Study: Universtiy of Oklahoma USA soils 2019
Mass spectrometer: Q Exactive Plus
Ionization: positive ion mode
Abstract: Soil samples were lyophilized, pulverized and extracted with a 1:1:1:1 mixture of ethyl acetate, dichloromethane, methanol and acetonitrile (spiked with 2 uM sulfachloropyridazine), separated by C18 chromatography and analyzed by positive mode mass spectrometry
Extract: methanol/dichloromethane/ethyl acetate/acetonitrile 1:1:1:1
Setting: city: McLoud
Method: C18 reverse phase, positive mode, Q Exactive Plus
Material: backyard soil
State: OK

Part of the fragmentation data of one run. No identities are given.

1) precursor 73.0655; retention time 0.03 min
55.0549:100.0%; 73.0653:44.2%; 53.0393:6.2%
70.8368:4.9%; 55.0186:3.7%; 58.0420:3.7%

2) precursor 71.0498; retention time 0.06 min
71.0497:100.0%; 53.0393:17.3%; 66.2911:2.8%
57.4616:2.4%; 53.8646:2.3%

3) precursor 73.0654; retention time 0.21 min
71.0296:100.0%; 55.0550:23.1%; 55.9352:17.7%
73.0653:10.4%; 56.0501:8.8%; 62.0244:7.7%
70.8371:4.4%; 56.0582:2.8%

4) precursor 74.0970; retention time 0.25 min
74.0970:100.0%; 57.0454:52.2%; 56.0502:14.3%
71.0297:1.3%

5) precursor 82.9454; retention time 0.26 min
82.9453:100.0%; 71.0296:12.5%; 80.0348:4.0%

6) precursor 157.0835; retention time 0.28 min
74.9314:100.0%; 133.9678:13.0%; 56.9655:12.0%
115.9576:7.6%; 151.9782:6.5%; 69.0705:5.0%
157.0833:5.0%; 93.0704:3.7%; 97.0652:3.3%
111.0806:3.2%

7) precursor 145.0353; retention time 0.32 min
122.0193:100.0%; 121.9662:16.9%; 97.0079:13.5%
62.9298:7.3%; 78.9976:6.2%; 145.0350:4.0%
84.9602:3.7%; 60.9872:3.4%; 86.0605:2.8%
104.0090:2.7%

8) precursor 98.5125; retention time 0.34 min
56.9655:100.0%; 87.0044:21.2%; 70.0657:5.5%
71.0496:4.3%; 96.0095:4.0%; 56.0503:3.8%
79.0547:3.8%; 81.0703:3.4%; 55.0550:3.1%
72.9377:3.0%

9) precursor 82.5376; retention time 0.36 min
71.0296:100.0%; 56.9655:25.6%; 80.0349:21.6%
55.0549:11.5%; 62.0244:6.0%; 56.0502:4.4%
58.9614:2.5%

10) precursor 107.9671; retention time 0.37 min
80.0500:100.0%; 93.0576:20.2%; 54.0427:12.1%

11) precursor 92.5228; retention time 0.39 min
60.9583:100.0%; 81.0147:12.4%; 90.0200:7.5%
59.9617:2.6%; 72.0097:2.4%; 69.0088:2.3%

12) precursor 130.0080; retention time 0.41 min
97.0079:100.0%; 120.0237:26.3%; 88.9530:26.0%
78.9975:17.5%; 84.0448:13.9%; 106.9633:5.2%
70.0657:3.9%; 74.0242:3.6%; 60.9871:3.3%
130.0078:3.2%

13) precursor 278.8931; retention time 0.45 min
80.9483:100.0%; 84.9601:31.2%; 232.8780:18.8%
149.0233:18.6%; 250.8889:8.7%; 90.9770:6.9%
255.9117:6.7%; 237.9073:5.7%; 255.8735:5.6%
56.9656:3.1%

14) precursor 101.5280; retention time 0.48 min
56.9655:100.0%; 79.0183:55.0%; 88.0235:21.2%
70.0131:15.7%; 97.0079:2.8%

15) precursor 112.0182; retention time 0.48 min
89.0023:100.0%; 98.0075:64.1%; 77.0132:17.8%
70.9423:16.8%; 56.9655:16.1%; 68.0078:7.8%
86.0184:7.7%; 88.9527:7.6%; 68.0499:4.6%
84.0811:4.4%

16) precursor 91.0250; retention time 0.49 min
56.9655:100.0%; 79.0184:13.0%; 88.0235:6.5%
70.0133:4.6%

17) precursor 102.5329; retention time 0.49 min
56.9655:100.0%; 79.0184:42.4%; 88.0235:20.2%
70.0132:10.9%

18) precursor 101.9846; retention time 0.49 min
56.9655:100.0%; 79.0183:50.3%; 88.0235:24.9%
70.0131:14.0%

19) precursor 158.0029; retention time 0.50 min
125.0026:100.0%; 97.0079:67.8%; 106.9922:54.3%
78.9975:22.1%; 84.9601:7.7%; 74.9314:6.2%
76.9285:3.9%; 148.0183:3.6%; 130.0077:3.1%
158.0030:2.9%

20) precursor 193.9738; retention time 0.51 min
135.0440:100.0%; 58.0658:25.0%; 107.0493:17.7%
84.9601:4.6%; 108.9612:3.0%

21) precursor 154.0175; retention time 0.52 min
130.9819:100.0%; 97.9679:97.1%; 131.0016:67.3%
115.9782:59.9%; 149.0121:53.0%; 56.9655:41.6%
84.9601:33.6%; 133.9887:24.4%; 116.9664:22.6%
84.0155:17.5%

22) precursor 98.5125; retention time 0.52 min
56.9655:100.0%; 87.0045:26.3%; 96.0096:3.5%
72.9377:3.5%; 77.9993:2.6%; 90.9481:2.3%

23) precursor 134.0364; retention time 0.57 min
97.9679:100.0%; 56.9655:92.4%; 115.9782:82.8%
131.0017:63.0%; 92.9500:34.0%; 84.9602:28.1%
84.0154:26.8%; 92.9003:24.9%; 88.0117:17.6%
97.9917:15.2%

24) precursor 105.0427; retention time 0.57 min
98.9756:100.0%; 56.9655:66.2%; 60.9584:11.7%
97.9916:8.2%; 105.0448:7.4%; 95.0497:4.4%
79.0546:4.2%; 91.0106:3.6%; 103.0544:3.0%
82.0052:2.9%

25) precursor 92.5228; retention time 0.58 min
60.9583:100.0%; 81.0148:15.9%; 90.0200:7.5%
59.9617:5.5%; 72.0097:3.8%; 63.0333:2.4%
56.9655:2.3%

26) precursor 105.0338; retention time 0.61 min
98.9756:100.0%; 56.9655:65.8%; 97.9916:8.7%
71.9524:2.8%; 79.0183:2.5%

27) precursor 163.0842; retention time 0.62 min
56.9655:100.0%; 140.0297:33.2%; 84.9601:19.9%
139.9819:9.5%; 116.9860:8.1%; 98.9756:7.5%
134.9964:6.9%; 97.0080:6.5%; 116.9663:6.3%
163.0844:6.1%

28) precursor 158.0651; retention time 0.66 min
98.9756:100.0%; 116.9860:91.1%; 134.9964:51.7%
56.9655:11.6%; 140.0017:3.6%; 61.0291:3.5%
153.0069:3.2%; 125.0026:3.1%; 106.9921:2.4%

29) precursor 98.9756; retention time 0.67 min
56.9655:100.0%; 87.0044:50.6%; 98.9757:37.7%
88.0046:22.3%; 71.9524:13.5%; 97.0099:9.1%
72.9376:6.9%; 77.9994:6.4%; 96.0094:5.5%
90.9480:5.2%

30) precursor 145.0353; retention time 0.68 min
122.0193:100.0%; 56.9655:64.6%; 84.9601:12.0%
97.0079:12.0%; 121.9662:8.0%; 78.9975:6.2%
62.9297:3.3%; 104.0087:3.2%; 60.9871:3.2%
145.0347:3.0%

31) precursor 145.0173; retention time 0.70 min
122.0193:100.0%; 56.9655:72.4%; 84.9601:12.8%
97.0080:12.3%; 121.9662:7.0%; 78.9976:5.2%
60.9872:3.2%; 104.0089:3.1%; 116.9973:2.9%
62.9297:2.7%

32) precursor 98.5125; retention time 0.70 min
56.9655:100.0%; 87.0044:32.1%; 72.9376:4.7%
77.9992:4.4%; 96.0097:4.0%; 71.9525:3.6%
90.9480:3.2%; 70.0657:2.1%

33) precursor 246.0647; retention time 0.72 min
98.9757:100.0%; 116.9860:73.8%; 134.9964:46.9%
205.0383:41.0%; 176.0226:16.6%; 174.9847:13.6%
199.9850:12.1%; 176.0462:11.2%; 106.0043:11.0%
175.9837:10.6%

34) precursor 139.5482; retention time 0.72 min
98.9756:100.0%; 116.9860:71.6%; 134.9964:33.5%
56.9655:21.6%; 74.0969:9.9%; 71.9524:2.5%

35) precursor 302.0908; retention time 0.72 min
84.9601:100.0%; 191.0226:46.9%; 102.9706:16.5%
173.0123:8.1%; 209.0330:6.2%; 278.8960:4.1%
120.9807:2.3%; 98.9756:2.2%; 234.9051:2.1%

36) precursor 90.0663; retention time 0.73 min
62.0324:100.0%; 61.0291:99.3%; 56.9655:12.1%
72.0813:2.6%

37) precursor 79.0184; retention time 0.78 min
56.9655:100.0%; 61.0291:26.5%; 67.5104:15.5%
76.5157:7.1%; 79.0222:6.5%; 63.9984:4.4%
58.5053:4.3%; 79.0182:4.0%; 70.5510:3.8%

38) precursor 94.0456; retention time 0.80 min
71.0296:100.0%; 80.0349:20.0%; 62.0243:7.0%

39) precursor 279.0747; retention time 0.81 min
84.9601:100.0%; 191.0220:36.6%; 149.0232:31.1%
102.9695:18.1%; 120.9792:16.2%; 208.9549:15.6%
209.0315:13.9%; 138.9892:9.3%; 57.0706:3.7%
80.9484:3.6%

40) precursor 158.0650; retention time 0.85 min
98.9756:100.0%; 116.9860:97.9%; 134.9964:62.4%
56.9655:11.0%; 153.0069:4.8%; 125.0025:4.3%
140.0017:4.2%; 106.9922:3.0%; 97.0079:2.9%

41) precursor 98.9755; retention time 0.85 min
56.9655:100.0%; 87.0044:65.3%; 98.9757:35.8%
88.0045:21.1%; 71.9523:10.9%; 97.0098:10.3%
77.9992:9.1%; 72.9376:9.0%; 96.0097:8.7%
90.9480:7.5%

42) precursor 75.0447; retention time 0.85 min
75.0446:100.0%; 56.9655:67.8%; 58.0293:64.7%
57.0455:26.6%; 50.4530:6.1%; 60.9256:6.0%
73.0470:5.7%; 55.4730:5.0%

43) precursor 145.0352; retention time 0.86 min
122.0193:100.0%; 56.9655:47.1%; 97.0079:12.8%
84.9601:12.7%; 78.9975:6.3%; 121.9661:5.0%
104.0089:3.8%; 145.0352:3.4%; 60.9871:3.1%
135.0076:2.9%

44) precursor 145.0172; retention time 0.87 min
122.0193:100.0%; 56.9655:47.3%; 84.9601:13.3%
97.0079:12.3%; 78.9975:6.1%; 121.9661:5.3%
104.0087:3.6%; 60.9870:3.1%; 102.9706:2.7%
135.0078:2.4%

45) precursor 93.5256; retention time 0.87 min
71.0296:100.0%; 80.0348:20.5%; 62.0244:9.1%
56.9655:4.1%

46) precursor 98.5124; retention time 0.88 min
56.9655:100.0%; 87.0044:28.8%; 72.9376:3.9%
96.0097:3.5%; 77.9992:2.9%; 90.9480:2.6%
71.9523:2.3%

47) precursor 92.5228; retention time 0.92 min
60.9583:100.0%; 64.0367:17.2%; 81.0147:16.7%
63.0334:16.2%; 90.0199:8.5%; 56.9655:3.5%
59.9618:2.5%

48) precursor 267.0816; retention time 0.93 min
197.0398:100.0%; 169.0085:72.4%; 220.9057:59.0%
141.0136:45.6%; 179.0290:33.4%; 192.9113:24.3%
248.9711:23.8%; 84.9602:23.3%; 99.0036:20.3%
196.9396:19.6%

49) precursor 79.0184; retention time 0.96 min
56.9655:100.0%; 67.5105:14.1%; 61.0291:11.4%
76.5157:7.0%; 58.5053:5.1%; 79.0177:2.8%
79.0224:2.6%; 63.9984:2.0%

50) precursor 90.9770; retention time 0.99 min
56.9655:100.0%; 63.0333:31.1%; 79.0184:14.1%
88.0233:5.1%; 62.0325:3.5%; 61.0291:2.7%
70.0133:2.1%

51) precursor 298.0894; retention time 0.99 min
298.0891:100.0%; 275.8913:10.2%; 84.9602:6.5%
257.8798:3.4%; 287.8881:3.3%; 259.8956:3.2%
274.9416:2.0%; 176.9386:1.8%; 233.9140:1.8%
256.9040:1.8%

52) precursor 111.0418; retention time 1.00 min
88.0046:100.0%; 97.0098:71.2%; 56.9655:25.9%
77.0133:12.6%; 60.0451:4.8%; 79.0185:4.3%
68.0084:4.1%; 83.0607:3.0%; 86.0180:2.7%
78.9993:2.5%

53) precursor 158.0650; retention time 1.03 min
116.9860:100.0%; 98.9756:91.8%; 134.9964:76.8%
56.9655:11.5%; 125.0025:8.7%; 153.0069:5.7%
97.0079:5.6%; 106.9922:5.4%; 140.0018:4.0%
84.9601:2.4%

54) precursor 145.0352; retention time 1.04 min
122.0193:100.0%; 56.9655:29.7%; 84.9601:14.8%
97.0079:12.3%; 78.9976:6.4%; 121.9663:4.3%
145.0350:3.8%; 104.0088:3.4%; 60.9872:3.1%
135.0077:2.9%

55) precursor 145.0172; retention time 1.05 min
122.0193:100.0%; 56.9655:25.5%; 84.9601:13.6%
97.0079:11.7%; 78.9975:5.3%; 60.9871:3.5%
121.9663:3.5%; 104.0088:3.4%; 116.9973:2.3%
102.9706:2.3%

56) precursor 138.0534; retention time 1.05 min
116.9860:100.0%; 98.9757:88.0%; 134.9964:65.4%
138.0549:35.2%; 56.9655:29.7%; 110.0602:18.8%
55.9351:16.1%; 114.9712:16.0%; 128.9509:13.8%
84.9603:12.2%

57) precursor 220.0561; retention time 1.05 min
169.0085:100.0%; 84.9601:89.6%; 196.9399:76.5%
141.0139:62.8%; 197.0398:55.1%; 99.0035:30.6%
123.0031:23.6%; 102.9704:22.7%; 56.9655:22.4%
150.9682:20.3%

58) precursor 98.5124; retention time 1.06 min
56.9655:100.0%; 87.0045:28.1%; 72.9376:3.6%
77.9993:3.6%; 96.0096:3.5%; 90.9481:2.5%

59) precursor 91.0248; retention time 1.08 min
56.9655:100.0%; 63.0333:21.0%; 79.0183:13.6%
88.0235:7.4%; 70.0132:3.3%; 62.0324:2.7%
77.0131:2.1%

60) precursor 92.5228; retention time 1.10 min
60.9583:100.0%; 81.0148:15.3%; 64.0367:9.3%
90.0200:9.2%; 63.0334:6.8%; 59.9617:2.5%
56.9655:2.1%

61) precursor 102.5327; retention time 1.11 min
56.9655:100.0%; 79.0183:44.5%; 88.0235:20.0%
70.0131:9.6%; 61.0290:4.9%

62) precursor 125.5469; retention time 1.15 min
84.9601:100.0%; 98.9756:32.4%; 116.9860:19.6%
102.9705:12.1%; 56.9655:10.7%; 97.9917:2.9%

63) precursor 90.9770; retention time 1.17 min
56.9655:100.0%; 63.0333:13.4%; 79.0184:13.2%
88.0236:8.3%; 70.0130:4.3%; 77.0133:2.1%

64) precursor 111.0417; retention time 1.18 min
88.0046:100.0%; 97.0099:79.2%; 56.9655:38.5%
88.0237:17.0%; 77.0133:16.9%; 60.0452:8.8%
106.0153:4.8%

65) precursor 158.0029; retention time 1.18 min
116.9860:100.0%; 98.9756:93.0%; 134.9964:75.6%
125.0026:17.4%; 56.9655:12.4%; 97.0079:12.3%
106.9922:11.1%; 153.0070:5.8%; 78.9976:4.3%
140.0018:4.1%

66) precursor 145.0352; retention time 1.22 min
122.0193:100.0%; 56.9655:13.7%; 84.9601:12.4%
97.0079:12.0%; 78.9976:5.9%; 145.0352:3.7%
104.0089:3.3%; 121.9662:3.1%; 60.9872:2.9%
135.0073:2.3%

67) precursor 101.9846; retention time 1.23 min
56.9655:100.0%; 79.0184:52.0%; 88.0235:25.2%
70.0131:12.0%; 61.0290:3.1%

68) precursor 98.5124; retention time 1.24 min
56.9655:100.0%; 87.0044:28.6%; 77.9992:3.4%
96.0097:3.2%; 72.9376:3.1%; 90.9481:2.3%

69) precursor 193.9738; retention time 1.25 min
135.0441:100.0%; 58.0658:24.1%; 124.0150:21.3%
107.0494:17.9%; 152.0461:11.9%; 164.0294:3.6%
84.9603:3.3%; 141.9699:2.2%; 146.0192:2.1%

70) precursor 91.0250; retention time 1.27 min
56.9655:100.0%; 79.0183:14.9%; 63.0333:9.6%
88.0234:6.5%; 70.0131:4.2%

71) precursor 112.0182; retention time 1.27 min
89.0023:100.0%; 98.0075:65.0%; 77.0133:34.1%
56.9655:27.9%; 70.9423:19.2%; 68.0081:15.2%
86.0182:10.5%; 88.9528:6.6%; 84.0812:5.5%
88.0045:3.2%

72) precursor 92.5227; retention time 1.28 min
60.9584:100.0%; 81.0147:15.4%; 90.0200:9.6%
50.9818:8.8%; 63.0333:5.0%; 56.9654:4.6%
72.0097:4.1%; 59.9616:4.1%; 64.0367:3.6%

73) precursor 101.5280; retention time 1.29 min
56.9655:100.0%; 79.0183:54.2%; 88.0235:20.0%
70.0131:16.8%; 61.0291:3.8%

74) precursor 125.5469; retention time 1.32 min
84.9601:100.0%; 98.9757:12.3%; 102.9706:10.0%
116.9860:7.3%; 56.9655:7.1%

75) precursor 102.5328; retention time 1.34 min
56.9655:100.0%; 79.0184:45.0%; 88.0236:18.2%
70.0131:10.7%

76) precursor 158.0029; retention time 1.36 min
116.9860:100.0%; 98.9757:93.6%; 134.9965:77.0%
125.0026:70.3%; 97.0079:47.5%; 106.9922:42.5%
78.9976:17.0%; 56.9655:14.3%; 153.0071:6.6%
84.9602:4.7%

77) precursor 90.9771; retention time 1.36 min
56.9655:100.0%; 79.0184:15.9%; 88.0236:8.0%
63.0332:7.3%; 70.0130:5.5%

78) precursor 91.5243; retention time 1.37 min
56.9655:100.0%; 63.0333:54.9%; 58.9616:15.3%
50.9818:12.8%; 77.0134:11.5%; 61.0291:7.3%
62.0325:6.7%; 79.0184:5.0%; 68.0083:4.9%
86.0185:4.2%

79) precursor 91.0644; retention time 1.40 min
56.9655:100.0%; 79.0184:14.9%; 63.0333:7.7%
88.0235:6.3%; 70.0131:3.5%; 77.0134:2.4%

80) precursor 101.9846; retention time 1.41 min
56.9655:100.0%; 79.0184:52.6%; 88.0235:27.2%
70.0131:13.2%; 61.0290:2.0%

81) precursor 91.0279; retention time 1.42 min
56.9655:100.0%; 79.0183:14.7%; 88.0235:7.1%
63.0333:5.3%; 70.0131:3.0%

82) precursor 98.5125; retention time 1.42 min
56.9655:100.0%; 87.0045:22.5%; 77.9993:3.0%
72.9376:2.8%; 96.0096:2.2%; 90.9482:2.1%

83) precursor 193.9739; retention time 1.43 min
135.0440:100.0%; 58.0658:24.7%; 107.0493:17.9%
124.0149:11.6%; 152.0460:6.7%; 164.0293:2.6%
141.9701:2.1%

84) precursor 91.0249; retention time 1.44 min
56.9655:100.0%; 79.0184:12.7%; 88.0235:5.8%
63.0333:3.2%; 70.0132:2.9%

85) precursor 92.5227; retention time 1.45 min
60.9583:100.0%; 50.9817:19.0%; 81.0147:18.0%
90.0199:11.3%; 72.0096:4.0%; 59.9615:3.9%

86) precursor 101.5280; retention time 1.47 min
56.9655:100.0%; 79.0183:55.1%; 88.0235:18.7%
70.0131:17.9%

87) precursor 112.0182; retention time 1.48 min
89.0023:100.0%; 98.0076:65.5%; 77.0133:38.7%
56.9655:37.5%; 68.0080:23.5%; 70.9423:21.8%
86.0185:17.1%; 88.9526:10.8%; 61.0403:10.4%
88.0047:6.4%

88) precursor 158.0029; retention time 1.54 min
125.0025:100.0%; 97.0079:70.3%; 106.9921:62.5%
116.9860:41.0%; 98.9756:37.0%; 134.9964:31.1%
78.9975:22.2%; 56.9655:8.2%; 84.9600:4.1%
148.0182:3.3%

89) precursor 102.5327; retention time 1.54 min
56.9655:100.0%; 79.0183:42.9%; 88.0235:21.4%
70.0131:15.0%

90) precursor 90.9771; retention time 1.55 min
56.9655:100.0%; 79.0184:17.0%; 88.0236:7.5%
63.0333:4.0%; 70.0132:3.7%

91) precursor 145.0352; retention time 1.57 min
122.0193:100.0%; 84.9601:11.1%; 97.0079:11.0%
78.9975:6.5%; 60.9871:4.3%; 145.0351:3.0%
104.0086:2.8%; 56.9655:2.6%; 116.9973:2.1%

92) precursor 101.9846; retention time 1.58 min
56.9655:100.0%; 79.0184:56.7%; 88.0235:24.6%
70.0131:12.7%

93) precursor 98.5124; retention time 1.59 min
56.9655:100.0%; 87.0044:23.9%; 72.9376:2.5%
77.9992:2.4%; 96.0097:2.3%; 90.9481:2.1%

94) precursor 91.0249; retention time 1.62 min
56.9655:100.0%; 79.0184:12.3%; 88.0235:6.6%
70.0132:3.3%; 63.0333:3.0%

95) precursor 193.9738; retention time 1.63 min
135.0440:100.0%; 58.0658:22.7%; 107.0493:18.7%
124.0150:6.0%; 152.0460:3.1%

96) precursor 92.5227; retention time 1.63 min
60.9583:100.0%; 81.0147:15.5%; 90.0200:7.9%
59.9616:5.8%; 72.0094:4.1%; 56.9654:3.8%

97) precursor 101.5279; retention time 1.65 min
56.9654:100.0%; 79.0183:58.6%; 88.0235:19.0%
70.0131:17.4%

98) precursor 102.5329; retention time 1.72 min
56.9655:100.0%; 79.0183:36.6%; 88.0235:20.8%
70.0131:12.3%

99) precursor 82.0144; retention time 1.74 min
56.9655:100.0%; 71.0296:11.3%; 79.0184:3.1%
80.0348:3.1%

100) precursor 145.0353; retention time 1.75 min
122.0193:100.0%; 97.0079:10.9%; 84.9601:10.6%
78.9976:5.9%; 60.9872:4.4%; 104.0088:3.4%
145.0352:2.8%; 56.9655:2.4%

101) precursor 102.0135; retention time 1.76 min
56.9655:100.0%; 79.0184:49.1%; 88.0235:23.0%
70.0131:14.3%

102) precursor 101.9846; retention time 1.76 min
56.9655:100.0%; 79.0184:52.6%; 88.0235:24.6%
70.0131:14.6%

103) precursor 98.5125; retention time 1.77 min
56.9655:100.0%; 87.0044:21.5%; 72.9376:2.5%
77.9993:2.4%; 90.9480:2.1%

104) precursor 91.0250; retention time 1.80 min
56.9655:100.0%; 79.0184:13.1%; 88.0235:7.8%
70.0130:3.5%

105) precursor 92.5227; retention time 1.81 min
60.9583:100.0%; 81.0147:14.5%; 90.0200:9.2%
59.9616:3.7%; 56.9655:3.6%; 72.0095:2.9%

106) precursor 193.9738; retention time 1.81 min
135.0440:100.0%; 58.0658:26.0%; 107.0493:18.1%
124.0149:2.8%; 152.0460:2.2%

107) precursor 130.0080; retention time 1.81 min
97.0079:100.0%; 88.9530:26.8%; 120.0236:24.3%
78.9975:19.3%; 84.0448:13.8%; 106.9633:6.4%
74.0242:4.6%; 130.0078:3.6%; 60.9871:3.3%
68.9527:3.0%

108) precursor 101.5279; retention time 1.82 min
56.9655:100.0%; 79.0183:57.7%; 88.0235:18.6%
70.0131:17.9%

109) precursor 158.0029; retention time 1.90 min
125.0025:100.0%; 97.0079:67.1%; 106.9921:56.9%
78.9975:23.1%; 116.9860:13.1%; 98.9757:12.1%
134.9964:10.9%; 56.9655:4.9%; 130.0078:3.0%
84.9601:3.0%

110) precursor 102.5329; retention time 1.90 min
56.9655:100.0%; 79.0184:45.1%; 88.0235:22.2%
70.0131:11.9%

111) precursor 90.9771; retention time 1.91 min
56.9655:100.0%; 79.0184:15.9%; 88.0236:7.6%
70.0131:4.1%

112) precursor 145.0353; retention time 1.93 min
122.0193:100.0%; 97.0080:10.5%; 84.9601:10.3%
78.9976:6.4%; 60.9872:3.8%; 104.0088:3.5%
145.0350:3.0%

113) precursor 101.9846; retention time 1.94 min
56.9655:100.0%; 79.0183:54.9%; 88.0235:25.4%
70.0131:13.7%

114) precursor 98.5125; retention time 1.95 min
56.9655:100.0%; 87.0044:20.7%; 72.9376:2.9%
77.9992:2.5%; 96.0096:2.1%

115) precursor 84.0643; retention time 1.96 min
56.0502:100.0%; 72.0284:28.1%; 60.9583:20.3%
67.0548:2.5%

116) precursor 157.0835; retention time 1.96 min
56.9655:100.0%; 115.9642:26.0%; 97.9916:18.3%
74.9381:13.7%; 116.0022:10.3%; 133.9743:6.8%
53.9398:6.7%; 126.9554:6.5%; 74.9316:5.9%
157.0848:5.8%

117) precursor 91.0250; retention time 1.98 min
56.9655:100.0%; 79.0184:14.8%; 88.0234:10.5%
70.0132:4.5%

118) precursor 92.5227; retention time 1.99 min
60.9584:100.0%; 81.0148:14.2%; 90.0200:9.7%
59.9617:3.9%; 56.9655:3.1%
